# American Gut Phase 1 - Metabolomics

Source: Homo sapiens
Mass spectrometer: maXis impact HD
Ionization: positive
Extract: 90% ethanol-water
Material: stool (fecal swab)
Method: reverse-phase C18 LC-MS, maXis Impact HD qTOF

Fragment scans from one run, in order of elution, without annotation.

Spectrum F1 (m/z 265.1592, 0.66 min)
99.9792, 1
100.0770, 6
103.0513, 2
118.0690, 2
119.9539, 2
120.0807, 100
121.0841, 8
131.0504, 3
149.0567, 2
150.0696, 2
159.1477, 2
165.9988, 2
166.0482, 1
166.0870, 97
167.0877, 14
175.9771, 2
223.0459, 1
246.0122, 1

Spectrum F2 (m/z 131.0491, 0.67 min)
86.0980, 15
103.0538, 100
105.0466, 4
117.0495, 9
131.0482, 24

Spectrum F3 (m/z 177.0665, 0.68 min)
100.0749, 23
130.0677, 6
132.0459, 6
133.0737, 6
157.9999, 8
177.0652, 100

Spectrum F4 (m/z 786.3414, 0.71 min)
120.0795, 5
143.0696, 8
166.0887, 5
183.0448, 4
203.0892, 7
221.1042, 8
259.0554, 5
269.9324, 4
393.9757, 8
413.9828, 5
415.9875, 5
441.2008, 4
477.9893, 7
540.0098, 12
558.0181, 5
622.0288, 100
623.0323, 15
624.0270, 4

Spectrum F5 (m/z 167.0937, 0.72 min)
103.0542, 3
107.0486, 1
120.0811, 100
121.0845, 13
131.0484, 3
149.0581, 2
167.0913, 4

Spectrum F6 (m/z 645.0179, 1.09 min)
129.0496, 74
158.0554, 40
173.0261, 53
239.0767, 57
299.1065, 49
358.0076, 55
449.8699, 38
456.1017, 30
490.8048, 55
500.9971, 49
535.0806, 60
547.8920, 40
561.0226, 55
570.9758, 47
604.9238, 85
643.2280, 64
645.0230, 100

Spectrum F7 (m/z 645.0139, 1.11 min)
342.8676, 38
387.0542, 57
413.0338, 34
470.5154, 43
478.9423, 44
502.8727, 41
522.2330, 41
528.4000, 44
539.2473, 38
542.0016, 34
556.0547, 38
566.6372, 41
566.8904, 43
569.1300, 46
622.0375, 52
641.1761, 36
643.2393, 41
645.0123, 100

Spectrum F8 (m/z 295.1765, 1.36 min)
100.0746, 19
113.0716, 26
125.0001, 10
154.1027, 15
163.0797, 12
200.1302, 9
215.9946, 13
218.1167, 16
225.9711, 12
248.1276, 10
261.1297, 10
267.0273, 11
267.1427, 14
275.1512, 27
276.1570, 16
277.1597, 16
293.2092, 9
295.1730, 100

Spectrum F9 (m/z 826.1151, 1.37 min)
146.0616, 12
188.0705, 22
189.0739, 7
205.0959, 44
206.1028, 9
246.9241, 7
267.0667, 6
373.9554, 6
437.5258, 7
475.9765, 9
493.0008, 9
539.3314, 7
539.9984, 11
558.0200, 8
577.0439, 7
622.0237, 100
623.0429, 26
732.0740, 7

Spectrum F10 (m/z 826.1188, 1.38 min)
125.0325, 6
146.0612, 7
173.0770, 5
188.0685, 28
205.0961, 23
243.9429, 6
331.9480, 5
454.0857, 6
477.9803, 11
479.0002, 5
507.3624, 5
588.5859, 6
621.9475, 7
622.0289, 100
623.0419, 16
733.8699, 6
737.0400, 5
764.0205, 6

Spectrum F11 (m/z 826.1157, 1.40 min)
135.0064, 6
146.0610, 5
186.0124, 6
188.0715, 26
189.0744, 5
205.1016, 44
207.0904, 5
290.9246, 5
311.9433, 5
415.9705, 7
540.0047, 6
574.9981, 6
622.0267, 100
623.0298, 19
624.0342, 5
642.5071, 5
776.2017, 6
807.5673, 5

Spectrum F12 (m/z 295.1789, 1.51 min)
112.0857, 6
113.0735, 10
131.0662, 5
132.0805, 5
137.0112, 8
151.0771, 6
197.0139, 8
199.9794, 5
206.1201, 6
217.1122, 6
218.1230, 16
219.1187, 4
236.1308, 5
261.1281, 6
277.1648, 21
278.1465, 6
284.9305, 8
295.1760, 100

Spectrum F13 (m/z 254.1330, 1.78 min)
87.0451, 2
89.0599, 37
103.0406, 20
119.0723, 4
121.0858, 3
123.0490, 2
131.0701, 7
133.0862, 30
147.0599, 3
151.0989, 3
163.0967, 2
177.1165, 9
207.1229, 10
228.1850, 3
238.0956, 2
239.0891, 3
239.1488, 100
240.1516, 2

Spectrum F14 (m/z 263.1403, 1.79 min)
143.9967, 3
146.9604, 2
152.0835, 3
162.0975, 3
171.0816, 2
176.0979, 2
182.9075, 2
231.0291, 5
231.1289, 3
261.1319, 100

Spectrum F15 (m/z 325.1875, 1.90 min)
86.1046, 4
110.0704, 4
112.0894, 3
113.0690, 5
120.0745, 3
123.1099, 3
137.0594, 12
138.0595, 3
159.0749, 4
201.1115, 3
236.1250, 6
248.1286, 12
251.9897, 3
266.1509, 4
293.0729, 3
307.1715, 6
309.2286, 3
325.1868, 100

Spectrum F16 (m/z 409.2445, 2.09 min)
118.0888, 10
126.0581, 8
185.9688, 11
195.1114, 17
196.1097, 8
215.1380, 40
216.1391, 10
258.8691, 8
272.1251, 8
312.1874, 17
313.1933, 11
317.0794, 13
317.1960, 8
339.2080, 8
377.0277, 8
386.8872, 8
407.1747, 9
409.2449, 100

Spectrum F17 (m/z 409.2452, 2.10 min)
86.0620, 8
126.0556, 14
130.0640, 7
162.8384, 8
178.0642, 8
181.1035, 7
215.1393, 20
229.1003, 7
279.1098, 8
297.1630, 8
312.1953, 44
327.2069, 13
365.2042, 8
391.1537, 7
407.0605, 8
407.1440, 13
407.2302, 8
409.2454, 100

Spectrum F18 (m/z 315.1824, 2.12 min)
87.0428, 12
88.0486, 9
89.0591, 12
103.0404, 25
131.0677, 15
133.0884, 23
147.0658, 7
163.0942, 12
166.1220, 5
175.1007, 6
177.1133, 16
195.1259, 5
251.1489, 16
269.1603, 12
279.1417, 12
283.1757, 9
297.1541, 100
298.1587, 7

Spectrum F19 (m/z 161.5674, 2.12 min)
100.0302, 20
113.0353, 25
120.0824, 10
126.0448, 59
133.1003, 12
135.0500, 35
137.0140, 26
139.0505, 100
139.1648, 22
145.0200, 13
147.8590, 12
148.0577, 77
149.0211, 25
156.0031, 16

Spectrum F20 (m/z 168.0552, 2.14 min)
84.9578, 30
102.9708, 5
125.9873, 14
126.0427, 20
126.9907, 10
133.0340, 9
135.0495, 10
138.9904, 5
139.0514, 29
140.1073, 5
143.9793, 8
145.0126, 4
161.9988, 11
168.0554, 100

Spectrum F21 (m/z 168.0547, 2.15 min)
84.9592, 11
107.0671, 4
116.9629, 4
125.9871, 5
126.0427, 8
133.0092, 7
137.0131, 4
139.0520, 20
140.0736, 9
146.0487, 6
148.0564, 5
151.0944, 3
157.0452, 5
161.9979, 8
163.0233, 5
168.0562, 100

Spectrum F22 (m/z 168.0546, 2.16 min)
84.9599, 4
100.0290, 5
100.9934, 5
108.9520, 4
109.0677, 7
125.9876, 4
126.0449, 13
130.0483, 6
139.0515, 15
143.9983, 11
144.9853, 4
148.0426, 5
148.0576, 12
151.0997, 5
155.0459, 5
162.0079, 9
163.0290, 5
168.0556, 100

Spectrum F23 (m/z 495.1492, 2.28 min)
116.0697, 6
126.0417, 11
152.0703, 7
199.1027, 5
221.0779, 6
240.0866, 5
308.9803, 5
310.1744, 5
319.0492, 7
360.1984, 5
375.2036, 7
429.0510, 5
438.2418, 5
451.0894, 7
468.0575, 6
470.9718, 6
475.2077, 7
495.1492, 100

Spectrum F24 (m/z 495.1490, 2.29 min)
144.0696, 8
162.0570, 8
234.9543, 7
256.0829, 8
292.9642, 9
298.9030, 8
315.0072, 7
315.1539, 7
350.8286, 7
353.1609, 8
375.2017, 14
375.3537, 10
398.2555, 7
409.1510, 7
492.1983, 11
493.1635, 11
493.2678, 7
495.1461, 100

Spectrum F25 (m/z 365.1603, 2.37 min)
200.8796, 1
305.1571, 16
306.1631, 2
362.9916, 1
363.1631, 100
365.1636, 6

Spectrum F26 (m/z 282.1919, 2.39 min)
84.0833, 15
86.0943, 7
89.0629, 21
111.1224, 8
121.1030, 7
133.0842, 23
147.0844, 10
177.1136, 25
183.1086, 8
193.0695, 6
197.1732, 9
203.0729, 8
208.0356, 6
221.1080, 9
245.1288, 9
265.1608, 16
265.2497, 7
282.1944, 100

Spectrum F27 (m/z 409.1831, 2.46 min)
129.0685, 3
165.0841, 3
173.0622, 3
182.1257, 2
193.0635, 2
195.0894, 2
209.0737, 2
216.1000, 2
230.9327, 3
241.0966, 2
251.1241, 2
323.2219, 2
356.6884, 3
367.1999, 3
383.9810, 3
389.1276, 4
407.1902, 51
409.1816, 100

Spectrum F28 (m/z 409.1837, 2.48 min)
97.0543, 1
136.0665, 1
141.0748, 1
207.0560, 1
208.0827, 1
236.7635, 1
251.0843, 1
263.1405, 1
303.1091, 1
349.1275, 1
349.1804, 11
350.1817, 3
366.1428, 1
389.1946, 1
401.1944, 1
402.1213, 1
407.1883, 100
409.1859, 53

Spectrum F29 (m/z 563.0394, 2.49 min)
86.0942, 4
109.0472, 4
131.0893, 4
156.0126, 3
215.1468, 3
229.1168, 3
293.0153, 100
294.0183, 4
295.0085, 17
311.0306, 17
312.1494, 4
319.1716, 4
332.1085, 4
345.0007, 5
460.2041, 3
472.1566, 4
487.1622, 4
498.9981, 4

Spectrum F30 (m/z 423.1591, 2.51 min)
84.9840, 10
137.1345, 9
149.0963, 7
165.9947, 10
207.0553, 13
241.1574, 7
245.0663, 8
251.0813, 7
277.0730, 7
279.1341, 8
310.6757, 7
321.1153, 11
363.1642, 15
383.8141, 8
415.1607, 9
421.0789, 7
421.1641, 47
423.1628, 100

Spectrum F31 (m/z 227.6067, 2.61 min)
110.0443, 6
136.0757, 7
152.0610, 8
161.0191, 8
161.0644, 51
162.0491, 8
163.0267, 29
183.0794, 37
189.0449, 17
191.0397, 7
205.0918, 100
206.0887, 7
207.0538, 48
207.0848, 9
208.1013, 8
213.0721, 7
223.9939, 7
225.0634, 14

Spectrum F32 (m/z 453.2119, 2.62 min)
393.2105, 14
394.2163, 4
451.1403, 2
451.2145, 100
453.2115, 11

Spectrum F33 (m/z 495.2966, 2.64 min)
89.0614, 3
119.0498, 3
129.1378, 4
155.1202, 4
213.1653, 3
225.0925, 13
229.1592, 2
253.0871, 3
310.1533, 3
312.0924, 2
340.6863, 3
421.2087, 2
422.2152, 5
452.2492, 3
466.2704, 13
478.2680, 5
479.2828, 3
495.2969, 100

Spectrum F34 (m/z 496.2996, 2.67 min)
118.0725, 5
155.1172, 13
182.0789, 6
211.0749, 9
213.0921, 8
225.0914, 22
226.0942, 6
271.0993, 9
368.1866, 4
421.2200, 17
422.2187, 7
452.2554, 9
466.2705, 24
467.2726, 11
478.2730, 13
479.2822, 6
490.1614, 5
496.3019, 100

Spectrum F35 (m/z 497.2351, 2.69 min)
129.1404, 3
155.1190, 6
225.0907, 14
226.0951, 4
253.0908, 6
301.1169, 2
350.1788, 4
363.1558, 2
368.1898, 2
369.1835, 2
421.2125, 5
452.2550, 4
466.2744, 11
478.2687, 4
494.2804, 2
495.2414, 54
495.2972, 91
497.2378, 100

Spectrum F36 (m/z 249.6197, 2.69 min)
126.0445, 8
139.0515, 19
145.0181, 13
148.0544, 9
155.1178, 9
161.0639, 20
163.0302, 9
181.0361, 10
183.0790, 14
189.0413, 22
196.0875, 11
205.0889, 46
207.0538, 26
225.0650, 12
225.0968, 29
227.1042, 100
229.2047, 10
233.0681, 40

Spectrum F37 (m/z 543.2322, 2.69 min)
173.1287, 7
189.0472, 23
203.0784, 7
225.0640, 9
250.1330, 7
251.0808, 21
255.1123, 7
277.1007, 18
321.1222, 12
380.1178, 8
453.1957, 13
462.2281, 7
464.2472, 27
481.2519, 11
497.1382, 7
497.2232, 100
498.2276, 33
541.2729, 15

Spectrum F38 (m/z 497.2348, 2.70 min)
211.0739, 3
225.0916, 10
271.0985, 4
350.1772, 3
437.2360, 4
438.2384, 4
450.2535, 2
452.2570, 6
453.2624, 2
466.2680, 9
467.2718, 3
478.2747, 4
480.2599, 2
494.2959, 3
495.1494, 3
495.2426, 100
495.2959, 63
497.2372, 60

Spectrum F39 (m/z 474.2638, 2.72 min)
87.0435, 2
89.0599, 35
90.0641, 1
103.0379, 2
131.0695, 1
133.0862, 36
134.0886, 2
175.0969, 2
177.1129, 19
221.1375, 5
265.1685, 3
283.1745, 1
309.1927, 2
327.2041, 1
371.2313, 2
415.2550, 3
459.2806, 100
460.2839, 12

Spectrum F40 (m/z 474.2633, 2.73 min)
87.0444, 3
89.0600, 38
103.0390, 3
131.0712, 2
133.0861, 36
134.0924, 1
175.0961, 2
177.1127, 21
221.1371, 7
265.1638, 3
283.1763, 2
327.1976, 2
353.2183, 1
371.2321, 3
415.2512, 3
459.2807, 100
460.2826, 13
474.2639, 1

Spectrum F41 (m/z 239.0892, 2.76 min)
130.0645, 10
133.0841, 8
138.0346, 8
153.0907, 8
155.9739, 13
159.0719, 9
181.0359, 6
206.0674, 19
207.1196, 6
239.0878, 100

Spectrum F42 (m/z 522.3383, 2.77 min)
87.0438, 3
89.0599, 48
90.0629, 2
131.0706, 2
133.0863, 48
134.0903, 3
175.0971, 2
177.1127, 23
221.1388, 7
265.1650, 4
309.1904, 3
415.2533, 2
459.2808, 3
503.3062, 100
504.3095, 23
505.3132, 5
520.3331, 90
522.3406, 4

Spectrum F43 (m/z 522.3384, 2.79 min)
87.0442, 4
89.0598, 47
90.0633, 2
131.0702, 2
133.0864, 48
134.0898, 3
175.0968, 2
177.1128, 21
221.1390, 6
265.1653, 4
309.1917, 3
415.2539, 3
459.2817, 3
503.3066, 100
504.3104, 22
505.3114, 6
520.3330, 95
522.3382, 6

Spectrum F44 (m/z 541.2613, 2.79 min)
137.0770, 1
207.0512, 2
229.1310, 2
232.0863, 1
253.1530, 2
270.0907, 1
279.1017, 1
311.0554, 1
379.6585, 1
392.1650, 2
453.2040, 1
458.2856, 2
481.2576, 3
487.0744, 1
503.3195, 1
537.1345, 2
539.2672, 49
541.2617, 100

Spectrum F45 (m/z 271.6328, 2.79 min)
89.0579, 9
139.0530, 9
145.0169, 27
152.0621, 9
161.0673, 34
163.0296, 36
174.0739, 16
181.0421, 10
183.0782, 14
189.0437, 14
196.0860, 27
205.0914, 14
207.0535, 30
218.1000, 31
227.1043, 32
233.0710, 50
249.1187, 100
251.0806, 47

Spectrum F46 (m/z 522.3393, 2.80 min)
87.0446, 3
89.0598, 42
90.0641, 2
131.0705, 2
133.0863, 45
134.0903, 3
177.1127, 21
178.1163, 2
221.1385, 6
265.1647, 3
309.1913, 2
353.2174, 2
459.2795, 3
503.3064, 100
504.3102, 21
505.3114, 4
520.3336, 91
522.3392, 5

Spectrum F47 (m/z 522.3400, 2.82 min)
87.0439, 3
89.0598, 36
90.0637, 3
131.0697, 2
133.0864, 42
134.0904, 2
177.1129, 21
178.1141, 2
221.1377, 6
265.1663, 3
309.1898, 2
415.2515, 2
459.2788, 3
503.3064, 100
504.3097, 20
505.3114, 5
520.3328, 91
522.3367, 4

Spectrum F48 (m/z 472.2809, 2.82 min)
87.0435, 3
137.0592, 11
143.0719, 5
205.1336, 11
206.1185, 13
207.1209, 4
235.1444, 4
236.1306, 15
237.1343, 3
276.2080, 7
294.2215, 4
306.2256, 6
307.1994, 4
308.7002, 3
324.2319, 5
455.2499, 3
456.2607, 5
472.2810, 100

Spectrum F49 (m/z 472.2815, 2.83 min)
137.0629, 5
151.0755, 5
205.1355, 14
206.1186, 27
213.1179, 5
235.1556, 11
236.1281, 38
237.1299, 14
273.0943, 5
276.2056, 4
277.1943, 9
307.2050, 5
307.2232, 5
324.2342, 5
453.2245, 5
455.2508, 7
456.2646, 5
472.2792, 100

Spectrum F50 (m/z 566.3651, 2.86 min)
87.0449, 2
89.0599, 24
90.0633, 1
131.0704, 2
133.0862, 27
134.0902, 1
175.0970, 1
177.1125, 12
178.1169, 1
221.1394, 4
265.1646, 2
309.1897, 2
503.3061, 2
547.3323, 61
548.3348, 16
549.3389, 4
564.3588, 100
566.3653, 5

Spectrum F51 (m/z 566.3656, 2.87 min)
87.0441, 2
89.0598, 26
90.0629, 1
131.0704, 1
133.0865, 28
134.0900, 2
175.0975, 1
177.1124, 12
221.1392, 4
265.1657, 3
309.1907, 2
353.2162, 2
503.3060, 1
547.3320, 64
548.3358, 16
549.3373, 4
564.3587, 100
566.3638, 6

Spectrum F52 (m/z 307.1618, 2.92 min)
84.0776, 14
89.0617, 31
111.0749, 11
114.0996, 11
127.0890, 17
133.0929, 11
138.0946, 33
147.1231, 12
164.0694, 26
165.0670, 10
167.0381, 13
205.1342, 11
222.0695, 14
237.0614, 11
279.1209, 13
293.0887, 12
295.1043, 14
307.1606, 100

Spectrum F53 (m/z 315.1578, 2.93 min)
89.0593, 12
133.0848, 5
144.0779, 4
163.0285, 6
166.0914, 8
174.0736, 4
177.1141, 4
189.0449, 3
196.0864, 4
207.0524, 7
218.1000, 5
233.0682, 7
251.0783, 9
271.1308, 6
277.0962, 11
293.1404, 13
294.1443, 3
315.1572, 100

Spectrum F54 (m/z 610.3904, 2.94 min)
87.0445, 2
89.0599, 20
90.0625, 1
131.0707, 1
133.0864, 21
134.0900, 1
175.0966, 1
177.1129, 9
221.1387, 3
265.1659, 1
309.1899, 1
353.2182, 1
591.3591, 43
592.3629, 12
593.3624, 3
608.3854, 100
610.3912, 7

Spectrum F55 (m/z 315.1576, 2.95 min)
89.0591, 19
133.0860, 8
144.0771, 3
161.0667, 3
163.0277, 5
177.1155, 6
189.0423, 2
207.0548, 9
218.0973, 2
227.1035, 2
232.1324, 3
233.0721, 2
251.0789, 5
262.1257, 4
271.1316, 4
277.0970, 9
293.1441, 8
315.1563, 100

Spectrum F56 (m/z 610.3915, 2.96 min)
87.0441, 2
89.0601, 18
131.0711, 1
133.0862, 20
134.0897, 2
177.1128, 10
221.1397, 3
265.1646, 2
309.1918, 1
353.2139, 1
397.2429, 1
591.3592, 44
592.3616, 12
593.3657, 3
608.3856, 100
610.3911, 6

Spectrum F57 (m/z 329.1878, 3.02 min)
86.0943, 6
89.0587, 100
117.0908, 6
133.0865, 36
135.0885, 7
144.0769, 22
155.0964, 6
156.9729, 6
166.0948, 39
177.1113, 32
188.1047, 27
199.1230, 6
210.1151, 15
213.9541, 8
221.1308, 12
287.1399, 10
319.2011, 7
329.1927, 7

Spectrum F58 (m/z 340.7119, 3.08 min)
80.0543, 5
87.0438, 5
89.0599, 73
90.0628, 7
102.0678, 19
111.0764, 3
115.0784, 3
124.0807, 22
133.0864, 100
146.0951, 10
155.0990, 21
164.1038, 3
168.1080, 3
177.1124, 38
178.1135, 3
199.1264, 7
221.1367, 13
265.1671, 3

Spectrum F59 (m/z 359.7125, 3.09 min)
86.0979, 9
89.0600, 94
133.0863, 100
144.0773, 35
163.0282, 12
166.0910, 44
177.1123, 59
188.1035, 15
210.1178, 26
222.1420, 16
232.1278, 9
265.1705, 8
315.1544, 14
337.1532, 9
340.7104, 10
351.1430, 8
351.1943, 12
351.6998, 12

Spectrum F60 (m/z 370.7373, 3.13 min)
80.0540, 5
89.0598, 90
90.0631, 6
102.0681, 11
124.0815, 10
133.0862, 100
134.0888, 6
144.0784, 5
146.0948, 11
155.0997, 24
177.1136, 52
199.1262, 26
210.1184, 7
221.1396, 28
243.1530, 10
265.1689, 8
362.2253, 15
362.7245, 5
